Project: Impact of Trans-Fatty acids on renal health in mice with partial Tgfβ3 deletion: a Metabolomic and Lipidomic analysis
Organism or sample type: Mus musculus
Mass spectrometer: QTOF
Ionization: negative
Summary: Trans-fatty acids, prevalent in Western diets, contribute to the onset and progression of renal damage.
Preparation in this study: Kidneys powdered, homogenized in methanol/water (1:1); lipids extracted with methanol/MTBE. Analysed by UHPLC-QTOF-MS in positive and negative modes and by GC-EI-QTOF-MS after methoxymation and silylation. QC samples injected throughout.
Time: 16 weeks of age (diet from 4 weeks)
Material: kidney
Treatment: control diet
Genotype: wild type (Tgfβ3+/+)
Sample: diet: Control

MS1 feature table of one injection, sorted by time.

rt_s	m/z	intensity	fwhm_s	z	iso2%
1408	484.828	9.9e2	19	-	-
1409	291.884	1.3e3	31	-	-
1409	184.920	1.0e3	57	-	-
1409	806.066	9.8e2	35	-	-
1410	152.900	1.3e3	63	-	-
1410	365.889	1.2e3	77	-	-
1412	404.861	9.7e2	19	-	-
1414	582.879	1.0e3	61	-	-
1414	148.947	9.9e2	8	-	-
1417	308.908	1.0e3	22	-	-
1417	878.087	9.7e2	78	-	-
1418	952.107	9.6e2	58	-	-
1419	236.945	1.0e3	5	-	-
1420	306.911	1.7e3	243	-	-
1421	776.959	1.3e3	271	-	-
1421	148.951	1.0e3	7	-	-
1421	154.991	9.8e2	6	-	-
1423	336.859	2.6e3	8	-	-
1424	336.877	1.7e3	8	-	-
1424	305.862	1.5e3	23	-	-
1425	308.905	9.9e2	4	-	-
1429	257.920	1.1e3	59	-	-
1430	508.874	1.3e3	253	-	-
1430	452.921	1.1e3	209	-	-
1432	150.962	1.2e3	137	-	-
1433	98.939	1.7e3	384	-	-
1434	178.977	1.3e3	40	-	-
1434	233.945	1.1e3	25	-	-
1435	303.862	1.0e3	22	-	-
1436	511.822	1.3e3	390	-	-
1436	88.933	1.1e3	21	-	-
1437	151.895	1.2e3	51	-	-
1437	344.864	1.1e3	23	-	-
1437	147.893	1.0e3	35	-	-
1438	100.953	3.5e3	12	-	-
1438	392.879	9.8e2	19	-	-
1440	336.864	2.7e3	9	-	-
1440	514.892	1.1e3	226	-	-
1441	478.824	1.1e3	100	-	-
1441	181.926	1.1e3	61	-	-
1442	222.950	1.7e3	70	-	-
1442	205.985	1.0e3	27	-	-
1443	336.860	2.5e3	12	-	-
1443	178.911	1.4e3	11	-	-
1443	404.854	1.0e3	9	-	-
1448	148.947	1.2e3	16	-	-
1448	221.024	1.0e3	16	-	-
1449	305.913	1.1e3	24	-	-
1450	152.902	1.4e3	9	-	-
1450	250.145	1.1e3	76	-	-
1452	148.951	1.1e3	10	-	-
1452	290.934	1.1e3	43	-	-
1452	94.995	1.1e3	57	-	-
1452	178.911	1.0e3	17	-	-
1453	336.864	2.3e3	9	-	-
1453	303.912	1.0e3	9	-	-
1454	164.837	1.1e3	23	-	-
1454	256.892	9.9e2	10	-	-
1454	246.936	9.9e2	28	-	-
1455	806.975	1.0e3	90	-	-
1455	248.937	9.8e2	23	-	-
1457	166.866	1.2e3	70	-	-
1459	308.907	9.9e2	33	-	-
1459	392.884	9.7e2	16	-	-
1460	216.871	9.8e2	26	-	-
1462	336.862	2.7e3	27	-	-
1462	188.933	2.3e3	176	-	-
1462	258.982	1.1e3	53	-	-
1464	236.928	1.3e3	55	-	-
1464	520.908	1.2e3	291	-	-
1464	447.975	1.0e3	11	-	-
1465	219.952	1.9e3	22	-	-
1465	254.987	1.2e3	33	-	-
1465	489.826	1.1e3	53	-	-
1465	301.931	1.0e3	10	-	-
1465	256.933	1.0e3	22	-	-
1465	416.848	9.9e2	79	-	-
1466	233.943	1.1e3	16	-	-
1467	174.908	1.4e3	153	-	-
1467	598.850	1.2e3	170	-	-
1467	295.988	1.1e3	34	-	-
1467	480.880	1.0e3	53	-	-
1470	188.947	1.9e3	138	-	-
1471	100.953	3.9e3	23	-	-
1471	276.897	1.2e3	58	-	-
1472	445.832	9.9e2	108	-	-
1473	61.989	1.2e3	190	-	-
1473	398.883	1.2e3	65	-	-
1473	676.966	9.7e2	13	-	-
1473	371.901	9.6e2	63	-	-
1474	246.936	1.1e3	77	-	-
1474	303.861	1.1e3	99	-	-
1474	305.914	9.9e2	14	-	-
1474	354.980	9.9e2	10	-	-
1475	750.959	1.6e3	333	-	-
1475	446.905	1.4e3	507	-	-
1475	257.918	1.0e3	20	-	-
1475	340.203	9.9e2	34	-	-
1476	312.172	1.4e3	423	-	-
1476	674.956	9.7e2	12	-	-
1477	573.790	1.3e3	657	-	-
1477	162.933	1.1e3	73	-	-
1478	116.929	1.5e3	106	-	-
1478	128.932	1.4e3	359	-	-
1478	393.172	1.3e3	703	-	-
1478	250.941	1.1e3	11	-	-
1479	116.986	1.6e3	131	-	-
1479	233.931	1.0e3	8	-	-
1480	256.932	1.2e3	8	-	-
1481	254.936	1.5e3	6	-	-
1481	290.933	1.2e3	64	-	-
1481	458.862	1.2e3	182	-	-
1482	376.927	1.0e3	92	-	-
1483	375.950	1.5e3	14	-	-
1483	178.953	1.1e3	6	-	-
1484	328.956	1.2e3	11	-	-
1484	374.955	1.1e3	9	-	-
1484	459.003	1.0e3	11	-	-
1485	202.938	3.0e3	389	-	-
1485	170.911	1.4e3	264	-	-
1485	267.934	1.1e3	77	-	-
1485	404.859	1.1e3	24	-	-
1488	336.863	2.7e3	8	-	-
1488	188.940	1.8e3	6	-	-
1488	254.987	1.3e3	49	-	-
1488	257.920	1.1e3	26	-	-
1489	248.884	1.3e3	68	-	-
1490	94.995	1.2e3	203	-	-
1490	291.884	1.2e3	96	-	-
1490	478.824	1.0e3	115	-	-
1490	294.884	9.9e2	20	-	-
1491	426.969	2.0e3	291	-	-
1491	995.938	2.0e3	671	-	-
1492	774.948	1.5e3	366	-	-
1492	269.131	1.3e3	165	-	-
1492	666.837	9.6e2	19	-	-
1493	560.977	9.9e2	50	-	-
1495	233.941	1.3e3	12	-	-
1496	305.862	1.7e3	62	-	-
1496	900.949	1.1e3	315	-	-
1497	731.957	1.8e3	336	-	-
1497	398.882	1.1e3	23	-	-
1498	152.900	1.5e3	54	-	-
1499	188.946	2.1e3	15	-	-
1499	219.951	1.5e3	16	-	-
1500	293.878	9.9e2	16	-	-
1500	248.937	9.8e2	51	-	-
1501	267.934	1.2e3	14	-	-
1501	459.002	1.1e3	12	-	-
1501	411.880	9.6e2	33	-	-
1503	660.820	1.3e3	380	-	-
1503	178.992	1.0e3	19	-	-
1504	299.934	1.5e3	18	-	-
1504	56.964	1.1e3	40	-	-
1504	539.896	1.1e3	190	-	-
1504	328.956	1.0e3	6	-	-
1504	295.988	9.6e2	8	-	-
1505	375.952	1.4e3	9	-	-
1506	362.943	1.4e3	654	-	-
1506	476.830	1.3e3	429	-	-
1506	148.950	1.2e3	44	-	-
1506	337.871	9.9e2	45	-	-
1507	392.882	1.2e3	41	-	-
1507	404.855	1.0e3	25	-	-
1509	336.863	2.8e3	30	-	-
1509	800.955	1.3e3	453	-	-
1509	812.948	1.1e3	56	-	-
1509	792.951	1.0e3	86	-	-
1510	154.991	1.3e3	54	-	-
1510	191.001	1.3e3	301	-	-
1510	201.894	1.1e3	32	-	-
1511	57.951	3.2e3	665	-	-
1511	160.976	2.2e3	8	-	-
1511	305.863	1.9e3	50	-	-
1511	440.887	1.4e3	400	-	-
1511	205.986	1.1e3	31	-	-
1512	116.986	1.5e3	46	-	-
1512	250.145	1.3e3	67	-	-
1512	266.151	1.3e3	201	-	-
1512	612.965	1.2e3	145	-	-
1512	762.954	1.1e3	152	-	-
1513	219.952	1.7e3	18	-	-
1513	218.984	1.4e3	459	-	-
1513	592.834	1.2e3	319	-	-
1513	455.792	1.0e3	93	-	-
1514	335.862	1.5e3	243	-	-
1514	862.944	1.1e3	14	-	-
1514	344.862	1.1e3	69	-	-
1514	924.937	1.0e3	111	-	-
1514	262.911	9.9e2	79	-	-
1514	239.947	9.6e2	56	-	-
1515	342.853	1.5e3	34	-	-
1515	562.969	1.2e3	172	-	-
1515	654.804	1.1e3	8	-	-
1516	304.983	1.1e3	86	-	-
1517	268.897	2.9e3	603	-	-
1517	489.828	1.3e3	42	-	-
1518	556.814	1.2e3	112	-	-
1518	404.848	1.1e3	12	-	-
1518	512.973	1.1e3	103	-	-
